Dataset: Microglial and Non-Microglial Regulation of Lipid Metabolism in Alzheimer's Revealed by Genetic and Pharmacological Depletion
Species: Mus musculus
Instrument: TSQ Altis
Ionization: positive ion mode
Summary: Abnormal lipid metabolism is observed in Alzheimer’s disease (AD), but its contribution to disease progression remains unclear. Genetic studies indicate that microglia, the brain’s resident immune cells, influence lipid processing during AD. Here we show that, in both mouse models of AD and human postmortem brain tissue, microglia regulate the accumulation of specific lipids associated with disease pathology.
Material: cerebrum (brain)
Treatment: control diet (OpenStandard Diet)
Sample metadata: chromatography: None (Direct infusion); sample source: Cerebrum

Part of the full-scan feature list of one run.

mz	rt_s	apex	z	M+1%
703.2	357	2.9e5	-	-
700.2	357	2.6e5	-	-
931.8	357	2.5e5	-	-
936.3	357	2.4e5	-	-
922.8	357	2.3e5	-	-
891.1	357	2.3e5	-	-
729.0	357	2.3e5	-	-
959.7	358	5.6e5	-	-
826.3	358	3.5e5	-	-
976.0	358	2.7e5	-	-
979.3	358	2.4e5	-	-
853.3	358	2.3e5	-	-
956.2	358	2.2e5	-	-
829.7	358	8.4e5	-	-
702.5	358	4.6e5	-	-
966.2	358	3.2e5	-	-
917.6	358	2.7e5	-	-
938.5	359	5.6e5	1	47
937.6	359	4.5e5	-	-
676.2	359	3.6e5	-	-
919.6	359	3.2e5	-	-
947.5	359	2.5e5	-	-
880.4	359	2.4e5	-	-
945.2	359	2.4e5	-	-
950.1	359	2.3e5	-	-
879.9	360	5.7e5	-	-
886.3	360	3.6e5	-	-
940.0	360	2.9e5	-	-
637.5	360	2.8e5	-	-
986.0	360	2.8e5	-	-
933.8	360	2.7e5	-	-
728.5	360	2.5e5	-	-
961.6	360	2.5e5	-	-
952.1	360	2.4e5	-	-
659.2	361	4.6e5	-	-
987.8	361	2.8e5	-	-
720.2	361	2.6e5	-	-
942.5	361	2.2e5	-	-
873.6	362	3.0e5	-	-
893.0	362	2.5e5	-	-
932.6	362	2.5e5	-	-
944.7	362	6.3e5	-	-
907.6	362	2.3e5	-	-
941.4	363	3.8e5	-	-
990.9	363	2.6e5	-	-
888.5	363	2.6e5	-	-
651.5	364	7.1e5	-	-
727.7	364	2.8e5	-	-
913.1	364	2.5e5	-	-
930.3	364	2.4e5	-	-
862.9	364	2.4e5	-	-
650.5	364	2.2e5	-	-
746.4	365	5.6e5	-	-
889.7	365	5.2e5	-	-
890.7	365	4.8e5	1	79
612.4	365	4.3e5	-	-
943.6	365	4.0e5	-	-
889.1	365	3.1e5	-	-
644.5	366	5.4e5	-	-
942.8	366	4.0e5	-	-
915.1	366	3.5e5	-	-
643.5	366	3.1e5	-	-
712.5	366	2.9e5	-	-
721.3	366	2.8e5	-	-
845.1	366	2.6e5	-	-
706.6	366	4.4e5	-	-
705.6	366	4.4e5	-	-
718.1	366	2.9e5	-	-
719.8	366	2.8e5	-	-
653.2	366	2.7e5	-	-
865.5	366	2.7e5	-	-
959.9	366	2.3e5	-	-
917.1	366	2.3e5	-	-
951.7	367	3.2e5	-	-
985.5	367	2.9e5	-	-
886.2	367	2.3e5	-	-
968.8	368	5.1e5	-	-
970.5	368	3.3e5	-	-
968.2	368	2.9e5	-	-
978.0	368	2.6e5	-	-
964.5	368	2.6e5	-	-
954.3	368	2.4e5	-	-
678.6	368	2.3e5	-	-
707.6	369	6.4e5	-	-
672.9	369	4.3e5	-	-
885.5	369	3.5e5	-	-
877.6	369	3.0e5	-	-
699.6	369	2.8e5	-	-
629.5	370	1.5e6	-	-
860.6	370	8.1e5	1	49
744.9	370	4.0e5	-	-
829.3	370	3.4e5	-	-
657.6	370	2.9e5	-	-
878.6	370	2.8e5	-	-
911.1	370	2.3e5	-	-
895.0	370	2.3e5	-	-
866.1	370	2.2e5	-	-
883.1	370	3.5e5	-	-
846.6	370	3.4e5	-	-
732.0	370	3.2e5	-	-
